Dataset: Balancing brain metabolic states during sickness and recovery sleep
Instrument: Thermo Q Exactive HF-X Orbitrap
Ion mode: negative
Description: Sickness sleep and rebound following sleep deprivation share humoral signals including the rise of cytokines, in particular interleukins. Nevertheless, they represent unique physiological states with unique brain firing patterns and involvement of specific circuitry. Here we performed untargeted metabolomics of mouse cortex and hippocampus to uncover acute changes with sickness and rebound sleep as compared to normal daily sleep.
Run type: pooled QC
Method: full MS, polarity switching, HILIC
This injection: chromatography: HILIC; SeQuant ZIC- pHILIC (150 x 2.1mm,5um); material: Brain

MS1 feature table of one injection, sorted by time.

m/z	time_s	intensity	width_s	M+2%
132.0565	1214	3.9e5	5	-
91.0300	1214	3.7e5	5	-
107.0362	1214	3.6e5	5	-
112.0515	1215	2.5e6	21	-
138.0195	1217	3.6e6	93	-
121.0293	1218	4.2e6	6	-
115.0399	1221	8.7e5	92	-
101.0243	1223	5.8e5	47	-
73.0294	1224	2.3e6	7	-
135.9449	1229	1.0e6	14	-
126.0307	1229	6.2e5	22	-
219.1752	1230	3.2e6	16	-
255.2328	1230	2.7e6	84	-
93.0344	1232	4.2e6	28	-
174.0406	1232	3.3e6	20	-
112.0515	1232	2.9e6	32	-
89.0243	1232	1.3e6	73	-
126.0307	1232	7.1e5	6	-
87.0450	1233	3.4e6	22	-
143.1075	1233	3.4e6	93	-
106.0409	1233	2.1e6	9	-
109.0405	1233	5.5e5	10	-
91.0220	1234	4.7e6	8	-
157.1232	1234	4.3e6	93	-
219.1752	1236	3.2e6	21	-
101.0606	1237	4.2e6	70	-
171.1389	1237	1.5e6	22	-
121.0292	1238	4.2e6	7	-
73.0294	1238	2.5e6	21	-
135.9449	1239	1.1e6	8	-
107.0362	1239	3.6e5	10	-
91.0220	1240	4.8e6	60	-
115.0763	1241	4.9e6	8	-
121.0293	1241	4.2e6	24	-
174.0405	1241	3.6e6	23	-
179.0559	1242	8.9e5	17	-
93.0012	1244	7.1e5	40	-
129.0555	1244	4.7e5	49	-
115.0763	1248	4.6e6	6	-
237.1243	1248	1.8e6	93	-
255.2327	1249	3.0e6	23	-
115.0399	1249	8.9e5	23	-
135.9449	1252	1.1e6	11	-
199.1701	1252	9.1e5	79	-
126.0307	1252	8.1e5	28	-
115.0763	1253	5.0e6	20	-
91.0220	1255	4.3e6	8	-
129.0919	1256	2.3e6	6	-
121.0293	1258	4.0e6	9	-
96.9695	1258	2.1e6	13	-
237.1242	1258	2.0e6	13	-
219.1752	1260	3.1e6	11	-
135.9449	1260	1.1e6	15	-
93.0344	1261	4.0e6	11	-
174.0405	1263	3.2e6	6	-
73.0294	1263	2.5e6	11	-
171.1389	1263	1.5e6	10	-
179.0559	1263	7.8e5	7	-
101.0606	1264	4.2e6	13	-
121.0293	1264	4.0e6	5	-
151.0398	1264	9.0e5	15	-
138.0194	1265	3.5e6	13	-
143.1075	1265	3.3e6	13	-
129.0919	1265	2.5e6	7	-
199.1701	1265	8.7e5	6	-
126.0307	1265	7.7e5	7	-
91.0220	1267	4.8e6	17	-
115.0763	1268	4.8e6	7	-
179.0559	1269	7.4e5	14	-
121.0293	1270	4.1e6	21	-
115.0399	1271	8.6e5	19	-
135.9449	1273	1.2e6	11	-
101.0606	1275	4.3e6	22	-
93.0344	1275	4.0e6	13	-
87.0450	1275	3.6e6	10	-
151.0398	1275	9.2e5	17	-
107.0362	1277	1.5e6	5	-
163.0621	1277	1.0e6	5	-
132.0565	1277	9.8e5	5	-
121.0518	1277	7.4e5	5	-
148.0514	1277	6.6e5	5	-
136.0514	1277	6.5e5	5	-
145.0518	1277	6.2e5	6	-
82.0410	1277	5.9e5	5	-
134.0358	1277	4.1e5	5	-
122.0358	1277	4.1e5	5	-
177.0780	1277	4.0e5	6	-
150.0670	1277	3.8e5	5	-
175.0623	1277	3.5e5	8	-
131.0361	1277	3.4e5	6	-
159.0675	1277	3.1e5	6	-
126.0307	1278	8.6e5	9	-
157.1232	1279	4.2e6	23	-
143.1075	1279	3.3e6	32	-
174.0405	1279	3.2e6	22	-
91.0220	1280	4.8e6	13	-
101.0607	1280	4.2e6	6	-
121.0293	1280	4.1e6	11	-
87.0450	1280	3.6e6	17	-
138.0195	1280	3.5e6	21	-
